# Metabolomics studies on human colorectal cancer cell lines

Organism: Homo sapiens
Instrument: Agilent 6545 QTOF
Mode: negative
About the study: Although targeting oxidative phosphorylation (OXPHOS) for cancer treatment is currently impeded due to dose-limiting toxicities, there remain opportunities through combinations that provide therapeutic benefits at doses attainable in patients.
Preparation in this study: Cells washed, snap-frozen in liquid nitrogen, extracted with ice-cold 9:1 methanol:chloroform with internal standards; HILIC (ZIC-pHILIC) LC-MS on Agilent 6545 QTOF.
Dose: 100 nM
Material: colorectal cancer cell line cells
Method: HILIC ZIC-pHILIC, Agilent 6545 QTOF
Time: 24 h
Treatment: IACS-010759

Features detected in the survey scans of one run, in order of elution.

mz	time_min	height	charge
317.184	4.42	5.0e3	-
281.004	4.42	3.1e3	-
842.554	4.42	2.5e3	-
849.597	4.42	2.5e3	-
361.207	4.42	2.2e3	-
189.031	4.42	2.2e3	-
307.165	4.42	2.1e3	-
244.155	4.44	6.8e3	-
255.159	4.44	6.0e3	-
212.096	4.44	3.0e3	-
252.034	4.44	2.6e3	-
301.126	4.44	2.5e3	-
299.180	4.45	4.6e3	-
375.201	4.45	3.1e3	-
272.187	4.45	2.5e3	-
400.269	4.45	2.0e3	-
329.116	4.46	2.4e3	-
401.171	4.46	2.4e3	-
562.900	4.46	2.3e3	-
295.153	4.47	2.4e3	-
315.180	4.48	4.6e3	-
353.197	4.48	2.4e3	-
155.086	4.48	2.2e3	-
155.071	4.49	4.3e3	-
401.162	4.49	3.0e3	-
283.153	4.49	2.1e3	-
373.082	4.50	3.4e3	-
115.076	4.50	2.9e3	-
250.977	4.50	2.3e3	-
247.457	4.51	3.2e3	-
129.070	4.53	5.6e3	-
526.348	4.53	3.0e3	-
416.228	4.53	3.0e3	-
381.175	4.53	2.8e3	-
1030.351	4.53	2.6e3	-
197.117	4.53	2.2e3	-
373.104	4.53	2.1e3	-
381.196	4.53	2.0e3	-
197.171	4.54	7.2e3	-
189.113	4.54	6.7e3	-
227.092	4.54	5.7e3	-
257.194	4.54	5.0e3	-
187.096	4.54	4.4e3	-
189.130	4.54	4.3e3	-
347.170	4.54	3.9e3	-
197.082	4.54	3.4e3	-
256.157	4.54	3.3e3	-
287.181	4.54	3.1e3	-
183.102	4.54	2.7e3	-
435.105	4.54	2.7e3	-
252.034	4.54	2.6e3	-
1002.321	4.54	2.2e3	-
347.194	4.54	2.2e3	-
371.170	4.54	2.0e3	-
257.138	4.55	9.8e3	-
289.149	4.55	9.4e3	-
333.156	4.55	5.9e3	-
301.164	4.55	5.8e3	-
205.108	4.55	5.7e3	-
213.076	4.55	5.1e3	-
273.133	4.55	4.2e3	-
215.092	4.55	4.2e3	-
345.154	4.55	3.8e3	-
173.081	4.55	3.5e3	-
271.152	4.55	3.4e3	-
301.186	4.55	3.4e3	-
203.092	4.55	3.2e3	-
343.174	4.55	3.2e3	-
230.159	4.55	3.1e3	-
257.103	4.55	3.0e3	-
315.144	4.55	2.8e3	-
299.149	4.55	2.7e3	-
258.137	4.55	2.6e3	-
275.147	4.55	2.5e3	-
157.086	4.55	2.5e3	-
245.918	4.55	2.5e3	-
113.061	4.55	2.5e3	-
331.200	4.55	2.4e3	-
327.143	4.55	2.4e3	-
314.194	4.55	2.3e3	-
199.007	4.55	2.3e3	-
260.150	4.55	2.2e3	-
373.185	4.55	2.2e3	-
253.142	4.55	2.2e3	-
369.154	4.55	2.0e3	-
273.096	4.55	2.0e3	-
273.191	4.55	2.0e3	-
337.153	4.56	8.7e3	-
287.148	4.56	5.8e3	-
230.140	4.56	5.1e3	-
225.148	4.56	4.7e3	-
217.108	4.56	4.6e3	-
200.145	4.56	4.3e3	-
402.212	4.56	4.2e3	-
201.076	4.56	4.2e3	-
239.092	4.56	3.9e3	-
231.122	4.56	3.8e3	-
344.208	4.56	3.8e3	-
259.117	4.56	3.6e3	-
331.139	4.56	3.6e3	-
261.132	4.56	3.4e3	-
231.087	4.56	3.4e3	-
293.121	4.56	3.3e3	-
333.178	4.56	3.2e3	-
245.102	4.56	3.1e3	-
512.331	4.56	3.0e3	-
229.107	4.56	3.0e3	-
329.159	4.56	2.9e3	-
375.165	4.56	2.7e3	-
360.200	4.56	2.7e3	-
355.174	4.56	2.5e3	-
225.168	4.56	2.2e3	-
367.175	4.56	2.1e3	-
300.118	4.56	2.1e3	-
372.236	4.56	2.1e3	-
300.144	4.56	2.1e3	-
244.119	4.56	2.1e3	-
300.180	4.56	2.0e3	-
211.097	4.57	9.5e3	1
227.128	4.57	9.5e3	-
211.115	4.57	4.6e3	-
227.147	4.57	4.4e3	-
562.899	4.57	2.7e3	-
374.216	4.57	2.4e3	-
348.179	4.57	2.4e3	-
330.191	4.57	2.3e3	-
229.071	4.57	2.2e3	-
259.173	4.57	2.0e3	-
357.155	4.57	2.0e3	-
291.156	4.57	2.0e3	-
199.061	4.58	2.3e3	-
416.112	4.59	2.4e3	-
239.158	4.66	4.2e3	-
742.570	4.67	3.7e3	1
746.545	4.68	3.0e3	-
560.900	4.71	6.3e3	-
112.015	4.71	4.8e3	-
904.551	4.71	3.0e3	1
112.028	4.71	2.3e3	-
244.160	4.72	3.4e3	-
253.145	4.72	2.0e3	-
293.196	4.73	4.3e3	-
169.099	4.74	3.4e3	-
241.108	4.74	2.6e3	-
716.550	4.76	5.2e3	-
227.146	4.77	3.3e3	-
203.111	4.80	2.1e3	-
229.144	4.82	4.8e3	-
229.162	4.82	3.4e3	-
236.111	4.82	2.7e3	-
201.112	4.85	2.3e3	-
560.899	4.89	7.0e3	-
311.188	4.90	2.8e3	-
122.912	4.91	2.9e3	-
716.551	4.94	3.8e3	-
494.992	4.94	2.8e3	-
265.146	4.95	2.0e3	-
444.995	4.96	3.0e3	-
562.899	4.98	3.5e3	-
247.453	5.01	3.3e3	-
189.034	5.01	2.1e3	-
122.898	5.02	6.0e3	-
188.093	5.03	3.2e3	-
211.115	5.03	2.1e3	-
144.045	5.04	2.9e3	-
544.992	5.04	2.3e3	-
603.987	5.04	2.2e3	-
187.096	5.07	2.3e3	-
236.098	5.08	2.5e3	-
188.052	5.08	2.4e3	-
716.551	5.09	3.7e3	-
229.108	5.10	2.1e3	-
189.034	5.12	2.3e3	-
120.053	5.16	6.4e3	-
250.979	5.16	2.1e3	-
560.900	5.17	6.5e3	-
603.988	5.19	2.4e3	-
594.989	5.19	2.1e3	-
154.037	5.22	2.4e3	-
188.035	5.25	4.5e3	-
352.098	5.25	2.1e3	-
303.146	5.26	2.0e3	-
603.985	5.28	2.8e3	-
236.111	5.28	2.5e3	-
236.094	5.29	4.1e3	-
117.910	5.30	2.4e3	-
325.203	5.31	2.7e3	-
233.039	5.31	2.3e3	-
120.053	5.33	6.7e3	-
416.111	5.33	2.7e3	-
268.009	5.33	2.1e3	-
257.083	5.34	3.0e3	-
215.092	5.36	2.3e3	-
243.159	5.37	6.0e3	-
200.129	5.37	5.4e3	-
200.145	5.37	2.6e3	-
196.045	5.39	8.1e3	-
560.899	5.40	5.3e3	-
187.061	5.40	4.1e3	-
185.082	5.40	3.7e3	-
